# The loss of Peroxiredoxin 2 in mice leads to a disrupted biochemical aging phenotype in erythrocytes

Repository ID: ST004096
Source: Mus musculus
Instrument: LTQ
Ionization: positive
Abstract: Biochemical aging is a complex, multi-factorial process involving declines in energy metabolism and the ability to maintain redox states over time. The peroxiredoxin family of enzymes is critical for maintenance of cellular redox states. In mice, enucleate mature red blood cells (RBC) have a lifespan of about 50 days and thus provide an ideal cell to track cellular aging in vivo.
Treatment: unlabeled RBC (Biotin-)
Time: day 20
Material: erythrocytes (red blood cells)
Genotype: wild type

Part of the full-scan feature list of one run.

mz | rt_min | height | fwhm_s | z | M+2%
411.0 | 0.26 | 1.5e4 | 18 | - | -
394.5 | 0.35 | 5.3e4 | 2 | - | -
411.6 | 0.41 | 1.6e4 | 5 | - | -
411.3 | 0.47 | 1.4e4 | 7 | - | -
166.1 | 0.53 | 8.4e4 | 4 | - | -
164.9 | 0.53 | 8.3e4 | 3 | - | -
195.0 | 0.53 | 5.6e4 | 5 | - | -
234.1 | 0.53 | 4.7e4 | 4 | - | -
164.1 | 0.53 | 3.9e4 | 4 | - | -
179.0 | 0.53 | 2.9e4 | 5 | - | -
194.1 | 0.53 | 2.0e4 | 4 | - | -
235.1 | 0.53 | 1.8e4 | 4 | - | -
162.2 | 0.53 | 1.7e4 | 4 | - | -
135.1 | 0.54 | 6.3e4 | 4 | - | -
138.2 | 0.54 | 5.6e4 | 4 | - | -
180.1 | 0.54 | 4.6e4 | 4 | - | -
106.1 | 0.54 | 2.4e4 | 3 | - | -
134.2 | 0.54 | 2.0e4 | 4 | - | -
299.2 | 0.54 | 1.7e4 | 6 | 1 | -
154.1 | 0.54 | 1.5e4 | 13 | - | -
163.0 | 0.55 | 5.1e4 | 3 | - | -
150.2 | 0.55 | 5.1e4 | 4 | - | -
120.3 | 0.55 | 4.1e4 | 4 | - | -
249.0 | 0.55 | 1.2e4 | 5 | - | -
278.3 | 0.55 | 1.5e4 | 3 | - | -
118.3 | 0.55 | 1.3e4 | 5 | - | -
158.2 | 0.55 | 1.2e4 | 6 | - | -
394.3 | 0.56 | 4.2e4 | 6 | - | -
136.3 | 0.56 | 4.0e4 | 6 | - | -
132.3 | 0.57 | 1.6e4 | 5 | - | -
145.1 | 0.58 | 2.6e4 | 15 | - | -
221.0 | 0.58 | 2.0e4 | 2 | - | -
305.0 | 0.58 | 1.5e4 | 2 | - | -
210.2 | 0.58 | 1.2e4 | 4 | - | -
440.7 | 0.58 | 1.1e4 | 2 | - | -
273.1 | 0.58 | 1.1e4 | 4 | - | -
239.1 | 0.59 | 2.0e4 | 6 | - | -
356.8 | 0.59 | 1.9e4 | 2 | - | -
372.8 | 0.59 | 1.6e4 | 2 | - | -
388.9 | 0.59 | 1.5e4 | 3 | - | -
289.0 | 0.59 | 1.4e4 | 2 | - | -
592.6 | 0.59 | 1.3e4 | 3 | - | -
576.7 | 0.59 | 1.2e4 | 2 | - | -
456.8 | 0.59 | 1.2e4 | 2 | - | -
492.7 | 0.59 | 1.1e4 | 2 | - | -
298.2 | 0.59 | 5.8e4 | 6 | - | -
206.2 | 0.59 | 2.1e4 | 2 | - | -
524.7 | 0.59 | 1.2e4 | 2 | - | -
446.8 | 0.60 | 7.5e4 | 4 | - | -
430.8 | 0.60 | 2.9e4 | 5 | - | -
255.1 | 0.60 | 1.6e4 | 9 | - | -
188.1 | 0.60 | 1.5e4 | 5 | - | -
444.8 | 0.60 | 1.1e4 | 2 | - | -
838.6 | 0.60 | 1.1e4 | 2 | - | -
417.3 | 0.61 | 8.2e4 | 5 | - | -
818.5 | 0.61 | 4.0e4 | 4 | - | -
155.0 | 0.61 | 3.2e4 | 8 | - | -
141.1 | 0.61 | 1.8e4 | 8 | - | -
717.9 | 0.61 | 1.2e4 | 2 | - | -
327.8 | 0.61 | 2.6e4 | 3 | - | -
667.6 | 0.61 | 1.7e4 | 5 | - | -
733.8 | 0.61 | 1.5e4 | 3 | - | -
328.9 | 0.62 | 6.1e4 | 4 | - | -
582.6 | 0.62 | 4.8e4 | 4 | - | -
208.1 | 0.62 | 3.2e4 | 4 | - | -
108.2 | 0.62 | 2.0e4 | 5 | - | -
891.8 | 0.62 | 1.4e4 | 2 | - | -
750.6 | 0.63 | 7.2e4 | 5 | 1 | -
433.2 | 0.63 | 4.7e4 | 5 | - | -
852.4 | 0.63 | 4.1e4 | 3 | 1 | 29
868.6 | 0.63 | 3.5e4 | 2 | 1 | -
684.5 | 0.63 | 3.2e4 | 3 | 1 | 23
526.6 | 0.63 | 3.0e4 | 3 | - | -
836.4 | 0.63 | 2.6e4 | 4 | - | -
547.5 | 0.63 | 2.5e4 | 2 | - | -
892.6 | 0.63 | 2.3e4 | 2 | 1 | -
528.6 | 0.63 | 1.9e4 | 3 | - | -
622.8 | 0.63 | 1.9e4 | 2 | - | -
650.0 | 0.63 | 1.9e4 | 4 | - | -
815.8 | 0.63 | 1.8e4 | 3 | - | -
830.4 | 0.63 | 1.5e4 | 2 | - | -
926.4 | 0.63 | 1.5e4 | 1 | - | -
826.2 | 0.63 | 1.3e4 | 2 | - | -
674.6 | 0.63 | 1.3e4 | 2 | - | -
572.9 | 0.63 | 1.3e4 | 3 | - | -
798.4 | 0.63 | 7.7e4 | 2 | 1 | -
496.7 | 0.63 | 7.0e4 | 3 | 1 | 30
666.6 | 0.63 | 6.6e4 | 5 | - | -
648.5 | 0.63 | 6.5e4 | 3 | 1 | -
428.7 | 0.63 | 5.8e4 | 3 | - | -
209.1 | 0.63 | 5.7e4 | 6 | - | -
548.7 | 0.63 | 5.7e4 | 3 | - | -
442.6 | 0.63 | 5.1e4 | 3 | - | -
814.4 | 0.63 | 4.4e4 | 3 | - | -
768.6 | 0.63 | 4.1e4 | 3 | 1 | -
800.6 | 0.63 | 4.1e4 | 4 | 1 | -
902.5 | 0.63 | 3.8e4 | 3 | 1 | -
918.4 | 0.63 | 3.6e4 | 3 | 1 | -
748.5 | 0.63 | 3.2e4 | 2 | - | -
950.4 | 0.63 | 3.0e4 | 2 | - | -
